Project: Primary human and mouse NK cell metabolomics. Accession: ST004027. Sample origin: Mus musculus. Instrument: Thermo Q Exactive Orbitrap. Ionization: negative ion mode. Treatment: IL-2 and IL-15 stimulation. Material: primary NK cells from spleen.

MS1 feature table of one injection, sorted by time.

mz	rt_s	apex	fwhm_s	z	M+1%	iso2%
148.952	1400	4.3e4	14	-	-	-
205.159	1400	4.0e4	11	-	-	-
173.957	1400	3.7e4	60	-	-	-
331.267	1400	3.7e4	18	-	-	-
145.122	1400	1.6e4	9	-	-	-
215.165	1400	1.4e4	21	-	-	-
112.039	1400	1.2e4	49	-	-	-
331.000	1400	1.1e4	26	-	-	-
179.071	1400	1.1e4	49	-	-	-
111.044	1400	1.0e4	18	-	-	-
207.150	1400	7.7e3	14	-	-	-
90.009	1402	2.6e4	9	-	-	-
163.076	1402	1.9e4	25	-	-	-
191.107	1402	1.8e4	11	-	-	-
343.304	1402	1.6e4	11	-	-	-
285.171	1402	1.2e4	44	-	-	-
164.071	1402	9.1e3	18	-	-	-
232.924	1405	4.2e4	74	-	-	-
163.039	1405	3.0e4	18	-	-	-
136.076	1405	2.6e4	34	-	-	-
123.901	1405	2.5e4	35	-	-	-
137.024	1405	1.7e4	51	-	-	-
176.071	1405	1.6e4	16	-	-	-
169.123	1405	1.2e4	21	-	-	-
200.092	1405	1.1e4	14	-	-	-
408.899	1405	9.8e3	25	-	-	-
116.042	1405	9.5e3	30	-	-	-
163.112	1407	3.5e4	11	-	-	-
182.951	1407	2.9e4	46	-	-	-
208.934	1407	2.5e4	39	-	-	-
109.040	1407	1.2e4	44	-	-	-
183.081	1409	2.3e4	18	-	-	-
134.972	1409	1.8e4	88	-	-	-
186.965	1409	1.3e4	33	-	-	-
74.024	1409	1.2e4	32	-	-	-
213.012	1409	1.1e4	18	-	-	-
133.050	1409	1.1e4	25	-	-	-
287.150	1409	9.9e3	27	-	-	-
336.327	1409	8.2e3	14	-	-	-
112.022	1409	8.0e3	18	-	-	-
174.954	1411	2.5e4	79	-	-	-
101.056	1411	2.0e4	28	-	-	-
261.000	1411	1.7e4	30	-	-	-
168.066	1411	1.4e4	28	-	-	-
245.103	1411	1.4e4	28	-	-	-
261.150	1411	1.2e4	47	-	-	-
207.066	1411	1.1e4	18	-	-	-
121.065	1411	8.6e3	12	-	-	-
613.535	1414	2.9e4	109	-	-	-
194.939	1414	2.4e4	111	-	-	-
512.524	1414	1.9e4	46	-	-	-
307.140	1414	1.9e4	46	-	-	-
130.058	1414	1.7e4	23	-	-	-
199.019	1414	1.7e4	41	-	-	-
205.108	1414	1.6e4	23	-	-	-
349.187	1414	1.2e4	23	-	-	-
264.161	1414	1.1e4	28	-	-	-
407.265	1414	1.1e4	21	-	-	-
182.895	1416	2.7e4	30	-	-	-
118.008	1416	1.6e4	35	-	-	-
154.050	1416	1.3e4	12	-	-	-
151.050	1416	9.9e3	14	-	-	-
233.924	1416	8.6e3	20	-	-	-
165.040	1418	2.2e4	118	-	-	-
98.978	1418	1.7e4	53	-	-	-
79.956	1418	1.7e4	42	-	-	-
71.013	1418	1.1e4	51	-	-	-
311.160	1418	1.1e4	19	-	-	-
266.151	1418	9.2e3	14	-	-	-
644.534	1421	2.0e4	49	-	-	-
88.003	1421	1.3e4	56	-	-	-
111.044	1421	1.3e4	23	-	-	-
209.093	1421	9.5e3	26	-	-	-
128.071	1423	2.4e4	35	-	-	-
310.902	1423	2.1e4	90	-	-	-
126.904	1423	1.7e4	49	-	-	-
244.119	1423	1.2e4	40	-	-	-
183.030	1425	2.9e4	65	-	-	-
414.876	1425	2.4e4	137	-	-	-
293.161	1425	1.6e4	23	-	-	-
92.021	1425	1.4e4	41	-	-	-
283.155	1425	1.2e4	19	-	-	-
754.561	1425	1.2e4	17	-	-	-
273.883	1425	1.0e4	37	-	-	-
142.923	1428	4.2e4	28	-	-	-
181.061	1428	1.3e4	32	-	-	-
229.071	1428	1.3e4	46	-	-	-
116.034	1428	1.2e4	37	-	-	-
121.040	1428	1.1e4	58	-	-	-
144.999	1430	1.7e4	86	-	-	-
189.076	1430	1.4e4	16	-	-	-
313.239	1430	1.3e4	23	-	-	-
205.071	1430	1.2e4	26	-	-	-
101.087	1430	1.1e4	21	-	-	-
91.077	1432	2.1e4	84	-	-	-
116.071	1432	1.8e4	49	-	-	-
122.024	1432	1.5e4	40	-	-	-
269.140	1432	1.4e4	70	-	-	-
358.881	1432	1.4e4	47	-	-	-
389.218	1432	1.3e4	19	-	-	-
260.122	1432	1.1e4	21	-	-	-
207.066	1432	9.8e3	16	-	-	-
184.969	1435	2.5e4	30	-	-	-
110.071	1435	2.3e4	44	-	-	-
143.921	1435	2.1e4	91	-	-	-
95.024	1435	1.7e4	84	-	-	-
249.149	1435	1.5e4	60	-	-	-
331.000	1435	1.3e4	16	-	-	-
193.050	1435	1.3e4	12	-	-	-
185.111	1435	1.2e4	35	-	-	-
312.993	1437	1.7e4	16	-	-	-
684.048	1437	1.6e4	60	-	-	-
164.954	1437	1.4e4	67	-	-	-
272.883	1440	3.9e4	63	-	-	-
101.064	1440	2.8e4	25	-	-	-
182.977	1440	2.4e4	16	-	-	-
102.055	1440	1.9e4	44	-	-	-
275.092	1440	1.4e4	35	-	-	-
313.129	1440	1.4e4	19	-	-	-
138.987	1440	1.3e4	53	-	-	-
513.023	1440	1.3e4	40	-	-	-
116.079	1440	1.2e4	21	-	-	-
255.074	1440	1.2e4	21	-	-	-
136.947	1442	4.8e4	70	-	-	-
312.972	1442	3.2e4	53	-	-	-
195.905	1442	2.6e4	60	-	-	-
154.050	1442	1.6e4	18	-	-	-
191.107	1442	1.1e4	35	-	-	-
96.984	1444	3.9e4	79	-	-	-
499.149	1444	1.4e4	49	-	-	-
94.954	1444	1.4e4	104	-	-	-
109.040	1444	1.4e4	16	-	-	-
98.948	1446	2.2e4	28	-	-	-
271.192	1446	1.7e4	35	-	-	-
181.061	1446	1.4e4	26	-	-	-
143.915	1446	1.2e4	35	-	-	-
180.102	1446	1.1e4	37	-	-	-
642.575	1449	2.9e4	95	-	-	-
132.938	1449	2.2e4	155	-	-	-
653.050	1449	2.1e4	65	-	-	-
318.164	1449	1.5e4	30	-	-	-
264.161	1449	1.4e4	58	-	-	-
261.150	1449	1.3e4	19	-	-	-
196.097	1449	1.3e4	28	-	-	-
133.086	1451	1.4e4	172	-	-	-
99.010	1453	2.2e4	30	-	-	-
317.197	1453	1.9e4	23	-	-	-
345.192	1453	1.5e4	28	-	-	-
247.155	1453	1.4e4	40	-	-	-
311.296	1456	3.1e4	56	-	-	-
182.896	1456	3.1e4	63	-	-	-
279.233	1456	2.5e4	81	-	-	-
426.968	1456	2.1e4	40	-	-	-
133.050	1456	1.6e4	12	-	-	-
481.022	1458	2.1e4	21	-	-	-
112.039	1458	1.8e4	47	-	-	-
529.015	1458	1.7e4	63	-	-	-
134.934	1458	1.4e4	33	-	-	-
168.029	1458	1.2e4	16	-	-	-
349.187	1460	2.1e4	14	-	-	-
163.061	1460	2.1e4	35	-	-	-
239.112	1460	2.0e4	49	-	-	-
248.998	1460	1.6e4	35	-	-	-
312.146	1460	1.4e4	31	-	-	-
169.123	1460	1.3e4	12	-	-	-
282.252	1463	3.9e4	74	-	-	-
154.050	1463	2.3e4	21	-	-	-
196.097	1463	1.8e4	127	-	-	-
311.161	1463	1.4e4	42	-	-	-
512.523	1463	1.4e4	26	-	-	-
188.071	1463	1.3e4	54	-	-	-
281.151	1463	1.2e4	14	-	-	-
285.271	1465	3.6e4	47	-	-	-
691.155	1465	2.3e4	72	-	-	-
253.144	1465	1.7e4	63	-	-	-
277.119	1465	1.6e4	33	-	-	-
361.260	1465	1.2e4	37	-	-	-
112.022	1465	1.0e4	21	-	-	-
210.000	1468	4.6e4	26	-	-	-
337.898	1468	3.3e4	49	-	-	-
101.056	1468	2.8e4	16	-	-	-
149.060	1468	2.3e4	35	-	-	-
178.087	1468	2.1e4	30	-	-	-
170.118	1468	2.0e4	65	-	-	-
755.168	1468	1.7e4	23	-	-	-
403.196	1468	1.4e4	21	-	-	-
272.093	1468	1.1e4	19	-	-	-
312.172	1470	4.5e4	79	-	-	-
499.118	1470	4.5e4	58	-	-	-
563.130	1470	3.1e4	72	-	-	-
335.902	1470	2.0e4	165	-	-	-
147.011	1470	1.9e4	21	-	-	-
462.983	1470	1.7e4	51	-	-	-
185.111	1470	1.6e4	46	-	-	-
153.055	1470	1.5e4	49	-	-	-
627.143	1472	3.0e4	68	-	-	-
166.046	1472	3.0e4	37	-	-	-
104.003	1472	2.6e4	79	-	-	-
221.154	1472	2.3e4	74	-	-	-
271.228	1472	2.1e4	30	-	-	-
